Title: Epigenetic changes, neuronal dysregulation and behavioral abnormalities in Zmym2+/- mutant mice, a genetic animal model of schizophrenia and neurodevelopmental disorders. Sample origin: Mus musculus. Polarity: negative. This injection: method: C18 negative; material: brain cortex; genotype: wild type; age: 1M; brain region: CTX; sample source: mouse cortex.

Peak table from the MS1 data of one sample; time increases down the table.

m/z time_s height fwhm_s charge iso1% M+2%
130.041 1090 1.5e6 1 1 8 15
116.025 1090 1.0e6 1 - - -
157.052 1090 1.0e6 1 - - -
92.025 1090 7.9e5 1 - - -
172.062 1090 7.9e5 1 1 9 -
117.021 1090 6.6e5 2 - - -
91.030 1090 6.6e5 2 - - -
132.057 1090 5.8e5 2 - - -
141.020 1090 5.5e5 1 - - -
155.036 1090 5.2e5 1 - - -
186.078 1090 5.1e5 1 1 13 -
156.012 1090 4.5e5 3 - - -
143.036 1090 4.5e5 2 - - -
158.047 1090 3.9e5 1 - - -
134.036 1090 3.8e5 1 - - -
120.020 1090 3.7e5 1 - - -
170.047 1090 3.6e5 2 - - -
107.036 1092 2.8e6 1 1 4 -
131.036 1092 2.8e6 1 - - -
90.009 1092 2.3e6 1 - - -
145.052 1092 1.5e6 1 - - -
116.025 1092 1.0e6 1 - - -
92.025 1092 8.3e5 1 - - -
117.020 1092 6.7e5 1 - - -
118.041 1092 5.9e5 1 - - -
133.052 1092 5.1e5 1 - - -
91.030 1092 5.0e5 1 - - -
141.020 1092 5.0e5 1 - - -
89.014 1092 3.6e5 2 - - -
120.020 1092 3.5e5 1 - - -
136.891 1094 3.1e6 10 - - -
135.894 1094 1.0e6 5 - - -
110.007 1094 9.8e5 9 - - -
150.013 1094 4.6e5 2 - - -
131.036 1094 5.7e5 1 - - -
463.327 1095 5.4e5 6 - - -
149.989 1096 6.0e5 2 - - -
130.041 1096 3.8e5 1 - - -
131.036 1096 1.6e6 1 - - -
145.052 1096 8.0e5 1 - - -
157.052 1096 4.7e5 1 - - -
133.052 1096 4.4e5 1 - - -
120.057 1096 4.3e5 1 - - -
172.063 1096 4.0e5 1 - - -
107.036 1098 5.3e5 2 - - -
145.052 1100 8.4e5 2 - - -
107.044 1100 7.2e5 2 - - -
120.057 1100 3.9e5 3 1 8 -
107.036 1100 1.5e6 2 - - -
83.025 1100 1.5e6 2 - - -
133.052 1100 7.9e5 1 - - -
132.057 1100 4.0e5 2 - - -
92.025 1100 3.6e5 2 - - -
90.009 1101 4.3e5 2 - - -
133.999 1101 2.2e6 11 - - -
146.011 1101 1.2e6 12 - - -
150.991 1101 1.1e6 34 - - -
89.024 1101 7.2e5 5 - - -
132.900 1101 5.1e5 40 - - -
131.036 1101 1.9e6 1 1 6 -
130.041 1101 7.7e5 1 - - -
157.052 1101 5.5e5 3 - - -
172.062 1101 3.8e5 3 - - -
130.041 1104 3.8e5 2 - - -
90.009 1105 4.4e5 1 - - -
157.052 1105 3.8e5 2 - - -
107.036 1105 1.6e6 1 - - -
131.036 1105 1.6e6 1 - - -
145.052 1105 9.0e5 1 - - -
107.044 1105 7.3e5 1 - - -
172.062 1105 3.9e5 1 - - -
116.025 1105 3.6e5 1 - - -
118.041 1105 3.4e5 1 - - -
146.011 1105 9.6e5 3 - - -
107.036 1107 8.1e5 1 - - -
136.891 1107 2.8e6 5 - - -
130.041 1107 4.1e5 1 - - -
133.999 1108 1.8e6 5 - - -
130.041 1110 6.3e5 1 - - -
146.011 1110 1.1e6 8 - - -
110.007 1110 7.6e5 5 - - -
121.029 1110 6.3e5 19 1 9 -
133.999 1111 1.7e6 3 - - -
131.036 1111 1.8e6 1 1 6 -
107.036 1111 8.4e5 2 - - -
83.025 1111 7.9e5 6 - - -
157.052 1111 6.2e5 1 1 8 -
145.052 1111 5.8e5 1 1 9 -
120.057 1111 4.6e5 2 - - -
172.062 1111 4.2e5 1 - - -
133.052 1111 4.0e5 2 - - -
155.036 1111 3.7e5 2 - - -
171.067 1111 3.7e5 2 - - -
116.025 1111 3.5e5 1 - - -
133.999 1112 1.9e6 2 - - -
116.928 1112 1.3e6 17 - - -
131.036 1113 1.5e6 1 - - -
157.052 1113 4.3e5 1 - - -
116.025 1113 3.8e5 1 - - -
172.062 1113 3.6e5 1 - - -
135.894 1114 9.5e5 2 - - -
133.999 1114 1.8e6 2 - - -
141.017 1114 5.0e5 2 - - -
158.939 1115 9.8e5 11 - - -
141.017 1115 7.8e5 11 - - -
131.036 1115 1.0e6 1 - - -
145.052 1115 6.7e5 2 - - -
107.044 1115 6.2e5 1 - - -
130.041 1115 4.3e5 1 - - -
90.009 1115 4.1e5 1 - - -
107.036 1118 7.2e5 2 - - -
145.052 1118 5.5e5 1 1 7 -
130.041 1118 5.0e5 2 - - -
157.052 1118 3.7e5 1 - - -
90.009 1119 4.7e5 1 - - -
133.999 1120 1.9e6 5 - - -
146.011 1120 8.8e5 3 - - -
135.894 1120 8.6e5 5 - - -
146.011 1121 8.6e5 1 - - -
141.017 1121 6.4e5 2 - - -
107.036 1121 1.2e6 1 - - -
133.052 1121 5.1e5 1 - - -
83.025 1122 9.9e5 2 - - -
107.036 1123 1.9e6 1 1 4 7
131.036 1123 1.7e6 1 - - -
146.011 1123 1.2e6 7 - - -
145.052 1123 1.1e6 1 - - -
83.025 1123 9.9e5 2 - - -
130.041 1123 7.3e5 1 1 8 -
133.052 1123 6.2e5 1 1 8 -
157.052 1123 5.8e5 1 - - -
172.062 1123 5.4e5 1 1 10 -
90.009 1123 5.3e5 1 - - -
120.057 1123 5.2e5 1 1 9 -
118.041 1123 4.1e5 1 1 7 -
132.057 1123 3.9e5 1 - - -
91.030 1123 3.9e5 2 - - -
171.067 1123 3.6e5 2 - - -
147.067 1123 3.4e5 1 - - -
136.891 1123 2.7e6 8 - - -
121.029 1123 6.0e5 24 - - -
139.015 1123 4.7e5 100 1 6 -
135.894 1124 8.9e5 1 - - -
141.017 1124 5.7e5 2 1 10 -
90.009 1125 3.6e5 1 - - -
133.999 1126 1.3e6 1 - - -
141.017 1126 6.5e5 2 - - -
149.989 1126 4.7e5 2 - - -
131.036 1128 8.0e5 1 - - -
146.011 1128 7.7e5 1 - - -
130.041 1128 3.6e5 1 - - -
135.894 1129 6.8e5 4 - - -
133.999 1130 1.8e6 4 - - -
106.041 1130 2.4e6 2 - - -
146.011 1131 9.9e5 2 - - -
136.891 1131 2.4e6 7 - - -
133.999 1131 1.7e6 2 - - -
150.991 1131 9.3e5 7 - - -
141.017 1131 9.2e5 5 - - -
110.007 1131 8.2e5 13 - - -
135.894 1131 8.0e5 3 - - -
89.024 1131 5.5e5 21 - - -
131.036 1131 1.8e6 1 1 7 -
149.989 1131 5.9e5 5 - - -
157.052 1131 5.8e5 1 - - -
116.025 1131 3.5e5 2 - - -
172.062 1132 4.0e5 1 - - -
90.009 1132 3.7e5 2 - - -
133.999 1132 1.7e6 1 - - -
107.036 1132 1.6e6 1 - - -
146.011 1132 9.8e5 2 - - -
145.052 1132 8.6e5 1 - - -
107.044 1132 8.1e5 1 - - -
133.052 1132 7.3e5 1 - - -
120.057 1132 6.0e5 1 - - -
132.057 1132 4.0e5 1 - - -
186.078 1132 3.6e5 1 - - -
118.041 1132 3.4e5 1 - - -
146.011 1133 8.2e5 1 - - -
141.017 1134 7.6e5 2 - - -
136.891 1135 2.2e6 5 - - -
133.999 1135 1.8e6 5 - - -
146.011 1135 1.0e6 5 - - -
141.017 1135 9.0e5 3 - - -
135.894 1135 6.7e5 3 - - -
116.928 1135 7.5e5 5 - - -
149.999 1135 5.2e5 3 - - -
131.036 1135 2.6e6 1 1 7 -
107.036 1135 1.7e6 1 1 3 6
145.052 1135 1.0e6 1 - - -
90.009 1135 8.6e5 1 - - -
107.044 1135 8.5e5 1 - - -
83.025 1135 7.3e5 2 - - -
157.052 1135 6.0e5 1 1 6 -
133.052 1135 5.7e5 1 - - -
116.025 1135 5.2e5 1 - - -
172.062 1135 5.1e5 1 - - -
92.025 1135 3.8e5 2 - - -
91.030 1135 3.5e5 1 - - -
118.041 1135 3.5e5 1 - - -
132.056 1135 3.4e5 2 1 7 -
107.036 1135 1.5e6 1 1 3 7
83.025 1137 7.4e5 1 - - -
145.052 1137 4.4e5 1 - - -
107.044 1137 4.2e5 1 - - -
131.036 1138 3.8e5 1 - - -
141.017 1138 8.8e5 11 - - -
135.894 1138 8.1e5 8 - - -
121.029 1138 6.3e5 4 1 8 -
116.928 1138 7.0e5 9 - - -
149.988 1138 6.2e5 6 - - -
107.036 1139 1.5e6 1 - - -
145.052 1139 9.1e5 2 - - -
107.044 1139 6.8e5 1 - - -
90.009 1139 5.2e5 1 - - -
133.052 1139 5.0e5 1 - - -
130.041 1139 4.4e5 1 - - -
120.057 1139 4.0e5 1 - - -
157.051 1139 3.5e5 2 - - -
133.999 1139 1.7e6 2 - - -
107.036 1141 1.4e6 1 - - -
90.009 1141 5.4e5 3 - - -
133.052 1141 5.2e5 1 - - -
116.025 1141 3.5e5 2 - - -
91.030 1141 3.4e5 2 - - -
157.052 1141 4.8e5 2 - - -
107.036 1142 2.2e6 1 1 5 5
131.036 1142 2.0e6 2 1 6 -
145.052 1142 1.3e6 1 - - -
150.991 1142 9.6e5 13 - - -
83.025 1142 8.9e5 2 - - -
133.052 1142 6.4e5 1 - - -
172.062 1142 5.9e5 2 - - -
120.057 1142 5.0e5 2 - - -
118.041 1142 4.3e5 1 - - -
92.025 1142 4.2e5 1 - - -
132.057 1142 3.8e5 2 - - -
147.067 1142 3.8e5 2 - - -
91.030 1142 3.7e5 1 - - -
136.891 1143 2.0e6 3 - - -
133.999 1143 1.9e6 1 - - -
123.056 1143 3.7e5 63 - - -
110.007 1144 7.6e5 6 - - -
133.999 1144 1.7e6 1 - - -
90.009 1144 9.6e5 1 - - -
116.025 1144 3.9e5 1 - - -
133.999 1145 1.6e6 4 - - -
146.011 1145 9.2e5 6 - - -
107.036 1145 8.7e5 1 - - -
131.036 1146 1.3e6 1 - - -
130.041 1146 6.5e5 1 - - -
157.052 1146 4.7e5 1 - - -
425.363 1146 3.8e5 5 - - -
155.036 1146 3.7e5 2 - - -
136.891 1147 1.4e6 1 - - -
133.052 1148 4.7e5 1 - - -
107.044 1148 4.5e5 1 - - -
145.052 1148 4.4e5 1 - - -
157.052 1148 3.6e5 1 - - -
133.999 1149 2.0e6 3 - - -
136.891 1149 1.5e6 1 - - -
136.891 1149 1.6e6 1 - - -
110.007 1149 7.4e5 5 - - -
135.894 1149 5.3e5 5 - - -
107.036 1149 4.5e5 2 - - -
131.036 1150 1.3e6 1 1 5 -
141.020 1150 8.1e5 2 - - -
116.025 1150 5.3e5 1 - - -
130.041 1150 5.0e5 1 - - -
157.052 1150 4.7e5 1 - - -
141.017 1152 5.8e5 4 - - -
136.891 1152 1.4e6 2 - - -
107.036 1153 9.8e5 1 - - -
145.052 1153 6.2e5 1 - - -
133.052 1153 3.4e5 1 - - -
136.891 1153 1.0e6 1 - - -
106.041 1154 2.9e6 2 - - -
133.999 1154 1.7e6 4 - - -
110.007 1154 6.9e5 1 - - -
83.025 1155 1.2e6 1 - - -
107.036 1155 1.4e6 2 - - -
150.991 1156 1.2e6 10 - - -
131.036 1156 2.1e6 1 1 7 1
133.999 1156 2.0e6 1 - - -
145.052 1156 1.9e6 1 1 6 -
107.036 1156 1.7e6 1 1 5 9
136.891 1156 1.3e6 4 - - -
83.025 1156 1.2e6 2 1 2 -
146.011 1156 1.1e6 5 - - -
130.041 1156 9.8e5 1 1 9 15
110.007 1156 8.7e5 4 - - -
213.078 1156 8.2e5 5 1 6 4
157.052 1156 8.2e5 1 - - -
120.057 1156 7.2e5 1 - - -
172.062 1156 6.9e5 1 1 9 -
133.052 1156 6.5e5 2 - - -
141.017 1156 5.8e5 13 - - -
118.041 1156 5.7e5 1 - - -
116.025 1156 5.5e5 1 - - -
132.056 1156 5.0e5 1 - - -
91.030 1156 5.0e5 1 - - -
92.025 1156 4.8e5 1 - - -
135.894 1156 4.6e5 7 - - -
159.067 1156 4.0e5 1 - - -
186.078 1156 4.0e5 1 - - -
171.067 1156 4.0e5 1 1 12 15
147.067 1156 3.8e5 1 - - -
213.089 1156 3.8e5 1 - - -
133.999 1157 1.6e6 5 - - -
149.988 1158 5.3e5 7 - - -
131.036 1158 7.7e5 1 - - -
145.052 1158 5.3e5 1 - - -
136.891 1159 1.1e6 2 - - -
146.011 1160 6.8e5 1 - - -
131.036 1161 5.4e5 1 - - -
110.007 1161 5.6e5 3 - - -
136.891 1162 8.6e5 3 - - -
107.036 1162 3.8e5 2 - - -
133.999 1163 1.4e6 2 - - -
149.988 1163 5.5e5 6 - - -
131.036 1163 7.1e5 1 - - -
107.036 1163 5.9e5 1 - - -
145.051 1163 4.1e5 1 - - -
90.009 1163 3.8e5 1 - - -
83.025 1165 6.9e5 1 - - -
131.036 1165 4.2e5 1 - - -
120.056 1165 3.4e5 1 - - -
131.036 1166 1.5e6 1 1 6 -
133.999 1166 1.5e6 3 - - -
107.036 1166 1.4e6 1 1 4 6
145.052 1166 1.2e6 1 - - -
146.011 1166 8.0e5 7 - - -
130.041 1166 6.0e5 1 - - -
133.052 1166 5.3e5 1 - - -
157.052 1166 5.0e5 1 - - -
172.062 1166 4.6e5 1 - - -
118.041 1166 4.0e5 1 - - -
90.009 1166 3.6e5 1 - - -
132.056 1166 3.4e5 1 - - -
365.342 1168 2.5e6 3 1 26 3
133.999 1168 2.1e6 2 - - -
146.011 1168 1.2e6 3 - - -
136.891 1168 1.1e6 11 - - -
83.025 1168 9.5e5 1 1 3 3
110.007 1168 8.9e5 18 - - -
121.029 1168 7.4e5 7 - - -
107.044 1168 6.8e5 1 - - -
139.015 1168 4.6e5 4 - - -
135.895 1168 3.9e5 16 - - -
107.036 1168 1.5e6 1 1 3 4
131.036 1168 1.5e6 1 1 6 -
150.991 1168 9.9e5 12 - - -
145.052 1168 8.8e5 1 1 6 -
90.009 1168 6.6e5 1 - - -
130.041 1168 4.6e5 1 - - -
172.062 1168 4.1e5 1 - - -
157.052 1168 3.6e5 1 - - -
133.052 1168 3.4e5 1 - - -
133.999 1170 1.5e6 2 - - -
131.036 1171 6.9e5 1 - - -
133.999 1172 1.9e6 1 - - -
134.894 1172 2.6e6 8 - - -
146.011 1172 8.9e5 7 - - -
133.999 1173 1.6e6 1 - - -
131.036 1173 6.9e5 1 - - -
130.041 1173 4.0e5 1 - - -
106.041 1174 2.8e6 1 - - -
131.036 1175 1.1e6 1 - - -
145.052 1176 6.2e5 1 - - -
171.067 1177 3.9e5 3 - - -
213.089 1177 3.6e5 2 - - -
107.036 1178 1.1e6 1 - - -
133.052 1178 4.9e5 4 - - -
132.057 1178 3.6e5 3 - - -
91.030 1178 3.5e5 4 - - -
149.977 1178 4.1e5 2 - - -
150.011 1179 4.0e5 2 - - -
107.036 1179 1.5e6 3 - - -
83.025 1179 9.9e5 3 - - -
146.011 1179 9.4e5 7 - - -
121.029 1179 6.4e5 8 - - -
149.989 1179 5.9e5 8 - - -
134.894 1179 2.6e6 5 - - -
133.999 1179 1.8e6 3 - - -
131.036 1180 2.4e6 1 1 6 -
133.999 1180 1.4e6 2 - - -
145.052 1180 1.1e6 1 1 6 -
107.044 1180 9.5e5 2 - - -
157.052 1180 6.9e5 1 - - -
120.057 1180 6.5e5 4 - - -
172.063 1180 5.5e5 1 - - -
116.025 1180 3.9e5 1 - - -
90.009 1180 6.6e5 1 - - -
150.991 1182 8.6e5 5 - - -
134.895 1183 1.5e6 1 - - -
131.036 1183 2.3e6 1 - - -
90.009 1183 1.9e6 1 - - -
133.999 1183 1.6e6 3 - - -
107.036 1183 1.2e6 1 1 4 -
145.052 1183 8.5e5 1 - - -
